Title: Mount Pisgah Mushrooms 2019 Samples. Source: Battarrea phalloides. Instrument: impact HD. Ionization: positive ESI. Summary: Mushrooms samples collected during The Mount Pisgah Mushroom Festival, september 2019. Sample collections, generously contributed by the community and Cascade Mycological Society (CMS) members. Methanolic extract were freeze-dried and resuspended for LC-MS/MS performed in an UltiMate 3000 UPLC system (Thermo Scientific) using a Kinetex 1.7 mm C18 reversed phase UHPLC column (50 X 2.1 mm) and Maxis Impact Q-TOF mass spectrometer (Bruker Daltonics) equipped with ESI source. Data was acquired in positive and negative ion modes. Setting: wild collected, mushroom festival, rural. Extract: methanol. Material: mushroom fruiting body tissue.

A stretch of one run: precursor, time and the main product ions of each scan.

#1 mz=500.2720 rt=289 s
83.060 (23), 107.062 (36), 120.941 (26), 137.038 (25), 145.974 (24), 147.097 (25), 176.972 (33), 194.985 (139), 248.154 (23), 291.180 (30), 317.171 (21), 335.181 (26), 337.262 (216), 338.270 (39), 359.253 (48), 377.256 (48), 439.218 (102), 440.220 (34), 457.227 (999), 458.228 (139), 459.227 (22), 497.286 (117), 498.306 (33), 500.273 (55)

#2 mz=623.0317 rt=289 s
289.932 (48), 293.198 (60), 329.161 (136), 331.179 (49), 331.944 (86), 351.955 (55), 393.962 (149), 395.958 (40), 413.969 (81), 415.967 (78), 455.982 (136), 457.979 (48), 475.988 (168), 477.984 (279), 540.004 (803), 541.006 (88), 558.013 (234), 559.017 (40), 623.031 (999)

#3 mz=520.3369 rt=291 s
86.069 (45), 104.082 (221), 124.976 (52), 184.055 (999), 185.058 (71), 258.096 (24), 337.265 (40), 431.270 (32), 502.323 (34), 520.337 (127)

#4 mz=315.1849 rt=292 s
117.046 (22), 129.047 (29), 131.063 (60), 143.064 (27), 145.043 (87), 147.059 (78), 147.096 (21), 157.044 (71), 159.096 (25), 171.061 (155), 171.098 (24), 172.066 (24), 173.077 (38), 181.082 (20), 187.094 (999), 188.097 (125), 199.095 (147), 200.098 (23), 209.116 (59), 213.111 (163), 214.114 (22), 227.127 (80), 269.177 (36), 315.185 (130)

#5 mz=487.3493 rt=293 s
83.057 (46), 93.043 (56), 116.046 (54), 119.061 (60), 121.078 (51), 123.093 (85), 133.079 (41), 135.094 (70), 147.096 (41), 155.065 (180), 157.081 (814), 159.095 (114), 160.099 (62), 161.110 (51), 169.083 (97), 173.117 (50), 185.115 (81), 211.127 (50), 251.169 (58), 252.168 (76), 253.182 (57), 263.167 (50), 269.179 (66), 269.217 (41), 271.188 (50), 299.207 (46), 335.181 (79), 375.298 (75), 393.307 (999), 394.310 (339), 445.231 (53), 485.236 (57), 485.271 (44), 485.324 (188), 485.366 (58), 487.347 (238)

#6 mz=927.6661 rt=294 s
335.180 (999), 336.184 (256), 337.183 (32), 341.198 (81), 353.191 (764), 354.194 (143), 355.197 (33), 631.425 (196), 632.424 (83), 653.407 (34)

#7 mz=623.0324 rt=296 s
238.109 (57), 289.932 (52), 290.915 (40), 331.944 (88), 351.952 (62), 393.965 (122), 413.970 (104), 415.967 (121), 455.982 (136), 457.982 (37), 475.988 (135), 477.985 (279), 478.985 (37), 540.004 (770), 541.008 (77), 558.014 (274), 623.031 (999)

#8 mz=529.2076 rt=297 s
105.009 (49), 117.046 (56), 122.036 (38), 238.108 (427), 239.111 (70), 260.091 (129), 261.095 (20), 292.083 (999), 293.086 (189), 529.207 (236)

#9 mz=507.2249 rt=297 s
105.009 (347), 106.012 (32), 117.046 (145), 122.037 (56), 134.074 (42), 224.092 (146), 225.095 (24), 238.108 (999), 239.111 (180), 256.120 (87)

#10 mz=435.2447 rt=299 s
81.042 (76), 83.057 (35), 93.043 (35), 95.059 (126), 97.076 (24), 98.958 (189), 105.044 (27), 107.061 (27), 109.077 (133), 119.062 (39), 121.078 (46), 123.093 (34), 133.078 (58), 135.093 (48), 137.110 (45), 147.096 (38), 149.112 (31), 154.990 (133), 161.113 (55), 163.129 (24), 173.001 (62), 175.128 (28), 245.212 (58), 263.223 (100), 264.228 (25), 337.264 (999), 338.268 (246), 339.270 (33)

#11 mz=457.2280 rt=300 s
67.024 (86), 69.041 (60), 81.043 (64), 83.057 (87), 93.044 (70), 95.059 (114), 105.044 (75), 119.063 (153), 120.941 (199), 121.077 (93), 123.055 (74), 131.062 (73), 133.079 (108), 135.097 (72), 137.112 (62), 147.098 (57), 159.098 (57), 163.129 (71), 171.094 (65), 175.130 (151), 187.092 (72), 194.985 (145), 225.114 (63), 245.219 (58), 261.135 (86), 275.151 (63), 337.265 (999), 338.266 (365), 339.268 (77), 351.175 (62), 355.150 (70), 359.246 (128), 370.226 (58), 439.222 (67), 455.281 (62), 457.230 (333)

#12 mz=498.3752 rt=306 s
144.079 (72), 236.134 (999), 237.137 (89), 337.266 (21), 480.365 (147), 481.366 (36), 498.375 (677)

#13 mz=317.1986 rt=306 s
81.042 (51), 93.043 (39), 95.059 (51), 117.049 (71), 145.042 (42), 147.097 (65), 149.010 (42), 149.037 (40), 181.050 (47), 185.085 (46), 187.094 (211), 199.092 (39), 199.140 (54), 213.109 (95), 213.150 (63), 263.150 (45), 269.180 (62), 317.198 (999)

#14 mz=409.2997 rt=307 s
81.043 (91), 83.033 (120), 84.017 (327), 95.059 (58), 101.045 (61), 102.030 (50), 107.060 (38), 109.077 (62), 121.080 (38), 123.055 (28), 129.043 (312), 130.027 (999), 131.029 (31), 133.042 (24), 137.115 (33), 147.056 (316), 148.058 (29), 157.077 (30), 161.115 (55), 183.097 (34), 201.141 (24), 211.130 (39), 213.144 (28), 251.171 (25), 263.224 (42), 267.165 (31), 271.106 (29), 275.160 (36), 289.181 (48), 325.194 (43), 333.162 (37), 351.174 (74), 369.185 (51), 391.291 (83), 407.296 (27), 407.322 (24)

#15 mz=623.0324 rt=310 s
289.930 (53), 317.202 (42), 331.178 (43), 331.944 (72), 351.950 (48), 393.964 (194), 413.969 (72), 415.968 (107), 416.950 (42), 455.983 (180), 457.975 (58), 475.989 (178), 477.985 (325), 478.988 (44), 540.004 (860), 541.004 (122), 558.014 (251), 623.031 (999)

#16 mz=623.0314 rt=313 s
287.934 (42), 289.931 (43), 290.919 (41), 331.945 (86), 351.951 (56), 353.947 (48), 393.963 (214), 413.973 (113), 415.964 (94), 455.981 (144), 457.978 (49), 475.990 (180), 477.986 (335), 540.003 (846), 541.007 (83), 558.015 (240), 559.020 (41), 623.032 (999)

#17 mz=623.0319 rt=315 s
289.932 (47), 291.924 (52), 331.944 (91), 351.951 (47), 353.944 (39), 373.957 (38), 393.964 (122), 413.971 (101), 415.966 (120), 455.982 (119), 475.989 (168), 477.986 (229), 540.005 (814), 541.004 (77), 558.013 (180), 623.030 (999)

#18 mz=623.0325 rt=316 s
269.921 (43), 289.933 (54), 331.944 (96), 351.953 (43), 353.948 (43), 393.963 (156), 413.969 (109), 415.966 (92), 455.986 (109), 457.975 (56), 475.989 (156), 477.986 (348), 540.005 (768), 541.006 (129), 558.017 (290), 623.032 (999)

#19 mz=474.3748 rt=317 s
109.076 (47), 125.076 (36), 144.077 (62), 163.130 (44), 171.059 (50), 197.112 (44), 203.163 (34), 217.143 (34), 218.120 (39), 236.135 (999), 237.139 (118), 257.185 (32), 281.128 (39), 297.138 (38), 337.190 (40), 389.280 (34), 455.301 (33), 456.366 (117), 457.366 (110), 471.320 (69), 472.252 (36), 472.349 (44), 474.372 (659)

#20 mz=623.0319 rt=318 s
289.929 (50), 331.945 (91), 351.951 (46), 373.956 (39), 393.964 (163), 413.972 (84), 415.969 (106), 455.982 (153), 457.978 (68), 475.990 (162), 477.985 (304), 540.003 (784), 541.010 (79), 558.014 (232), 623.031 (999)

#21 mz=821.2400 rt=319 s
91.027 (81), 215.018 (34), 291.054 (156), 292.057 (85), 309.065 (999), 310.068 (541), 311.071 (120), 321.067 (37), 322.069 (21), 399.117 (85), 400.120 (76), 401.121 (34), 585.153 (81), 586.154 (28), 703.196 (535), 704.198 (258), 705.204 (68), 818.292 (22), 821.241 (860)

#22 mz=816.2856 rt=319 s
91.028 (100), 184.055 (22), 291.054 (142), 292.057 (28), 309.065 (999), 310.068 (185), 311.071 (24), 321.065 (44), 399.116 (157), 400.119 (43), 427.113 (26), 563.163 (26), 703.201 (61)

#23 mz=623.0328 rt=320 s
125.968 (46), 289.934 (43), 311.937 (40), 331.945 (80), 351.950 (65), 353.946 (36), 393.963 (154), 413.970 (85), 415.966 (96), 455.979 (147), 457.977 (52), 475.988 (157), 477.985 (270), 483.362 (38), 540.004 (823), 541.005 (77), 558.013 (274), 559.014 (39), 623.032 (999)

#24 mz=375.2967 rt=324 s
83.058 (59), 95.060 (61), 157.081 (309), 158.087 (65), 169.081 (102), 179.066 (66), 180.074 (76), 182.086 (55), 183.098 (73), 193.084 (142), 195.100 (343), 196.104 (117), 197.113 (91), 207.099 (121), 208.108 (183), 209.116 (395), 210.119 (138), 211.131 (103), 221.119 (111), 222.125 (112), 223.134 (366), 224.135 (107), 233.117 (50), 234.126 (176), 235.134 (600), 236.139 (184), 237.147 (57), 249.151 (886), 250.157 (751), 251.165 (496), 252.163 (71), 261.150 (64), 277.184 (79), 291.197 (55), 305.216 (60), 375.297 (999)

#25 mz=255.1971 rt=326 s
91.027 (33), 115.030 (22), 117.047 (85), 118.050 (20), 128.039 (77), 129.045 (97), 130.980 (32), 131.063 (966), 132.066 (117), 133.077 (33), 143.063 (502), 144.067 (66), 155.043 (31), 157.080 (35), 159.097 (95), 170.089 (31), 171.095 (61), 173.113 (999), 174.116 (182), 183.095 (24), 184.088 (32), 185.114 (631), 186.115 (52), 199.133 (25)

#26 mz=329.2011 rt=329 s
117.046 (24), 131.062 (24), 143.065 (28), 145.043 (40), 147.057 (24), 171.061 (226), 171.100 (21), 172.069 (43), 175.092 (21), 187.094 (999), 188.096 (155), 189.099 (26), 199.096 (103), 200.098 (26), 209.118 (44), 213.111 (280), 214.113 (45), 227.127 (167), 228.133 (28), 251.164 (37), 269.177 (56)

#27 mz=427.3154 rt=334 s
69.042 (684), 81.041 (275), 93.043 (478), 95.059 (801), 105.045 (547), 107.061 (999), 109.041 (478), 119.062 (772), 121.078 (426), 123.094 (538), 131.064 (584), 133.080 (605), 143.065 (457), 145.079 (619), 147.059 (990), 147.096 (736), 149.110 (296), 157.081 (344), 159.060 (519), 159.095 (641), 161.077 (294), 163.126 (311), 165.070 (793), 167.068 (270), 171.099 (318), 173.077 (471), 173.114 (665), 175.092 (831), 183.097 (321), 185.112 (409), 267.161 (346), 285.171 (573), 303.182 (289), 409.302 (523), 410.306 (313), 427.318 (872)

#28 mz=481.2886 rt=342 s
109.076 (12), 173.116 (13), 187.094 (19), 211.132 (12), 273.171 (11), 315.187 (14), 325.205 (12), 353.200 (14), 354.202 (13), 355.216 (517), 356.220 (169), 357.228 (15), 371.212 (26), 372.218 (12), 479.271 (102), 481.288 (999)

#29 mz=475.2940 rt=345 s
81.040 (65), 88.086 (39), 133.079 (46), 174.995 (50), 199.131 (45), 251.034 (994), 252.036 (208), 307.097 (994), 308.103 (225), 363.165 (999), 364.172 (197), 405.239 (43), 415.314 (43), 419.233 (92), 420.227 (39), 473.327 (39), 475.301 (48)

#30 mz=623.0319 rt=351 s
289.931 (39), 329.947 (36), 331.944 (70), 351.950 (40), 393.964 (149), 413.970 (58), 415.966 (125), 455.981 (154), 457.979 (48), 475.987 (137), 477.984 (216), 540.005 (719), 541.007 (93), 558.016 (254), 623.031 (999)

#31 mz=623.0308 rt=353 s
289.928 (34), 291.928 (45), 311.935 (34), 331.945 (61), 351.955 (60), 393.963 (129), 395.955 (34), 413.970 (94), 415.967 (99), 455.982 (148), 457.980 (50), 475.991 (159), 477.987 (266), 540.003 (707), 541.008 (67), 558.017 (264), 623.032 (999)

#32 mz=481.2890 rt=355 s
355.216 (493), 356.219 (131), 357.221 (25), 373.225 (20), 481.289 (999)

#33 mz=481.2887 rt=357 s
135.094 (11), 315.183 (28), 355.216 (466), 356.220 (135), 357.223 (13), 479.310 (14), 479.343 (14), 481.288 (999)

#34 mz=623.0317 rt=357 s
269.925 (44), 289.931 (49), 290.914 (46), 331.944 (72), 351.949 (54), 393.964 (155), 413.970 (78), 415.964 (87), 455.986 (129), 457.978 (39), 475.987 (169), 477.985 (307), 540.004 (715), 541.004 (93), 558.015 (231), 623.032 (999)

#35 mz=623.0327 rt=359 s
289.933 (59), 325.202 (56), 331.945 (73), 351.954 (53), 353.943 (47), 393.964 (138), 395.958 (38), 413.971 (128), 415.963 (98), 455.983 (150), 457.977 (34), 475.990 (172), 477.984 (247), 540.004 (786), 541.006 (68), 558.014 (241), 621.416 (39), 623.033 (999)

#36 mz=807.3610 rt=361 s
113.035 (47), 135.020 (257), 153.030 (20), 247.080 (887), 248.083 (118), 359.138 (999), 360.141 (216), 361.144 (36), 471.195 (582), 472.199 (152), 473.203 (25), 583.251 (280), 584.253 (92), 695.306 (168), 696.310 (76), 807.360 (674)

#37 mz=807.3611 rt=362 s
113.035 (42), 135.019 (361), 136.023 (26), 153.032 (23), 247.080 (999), 248.083 (139), 359.138 (991), 360.142 (215), 361.144 (31), 471.195 (497), 472.198 (143), 473.202 (32), 583.251 (220), 584.253 (74), 695.307 (135), 696.308 (58), 807.359 (498)

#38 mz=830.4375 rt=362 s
71.020 (26), 95.023 (152), 104.045 (142), 113.035 (999), 114.039 (91), 158.096 (31), 184.055 (31), 207.084 (61), 225.096 (127), 293.275 (91), 382.334 (20), 396.340 (238), 397.338 (56), 414.352 (345), 415.354 (128), 436.334 (90), 437.338 (21), 575.503 (85), 599.495 (22), 830.440 (191)

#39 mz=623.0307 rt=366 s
289.931 (37), 290.917 (43), 331.943 (93), 351.952 (64), 353.947 (36), 393.966 (114), 413.972 (96), 415.966 (108), 455.983 (115), 457.981 (52), 475.989 (118), 477.985 (274), 478.981 (36), 540.004 (772), 541.006 (91), 558.014 (210), 623.031 (999)

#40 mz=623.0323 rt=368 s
289.931 (42), 331.947 (61), 351.951 (55), 373.955 (59), 391.967 (45), 393.963 (170), 395.961 (42), 413.975 (84), 415.966 (114), 455.982 (143), 457.977 (50), 475.989 (242), 477.985 (352), 540.004 (831), 541.009 (101), 558.016 (252), 623.032 (999)
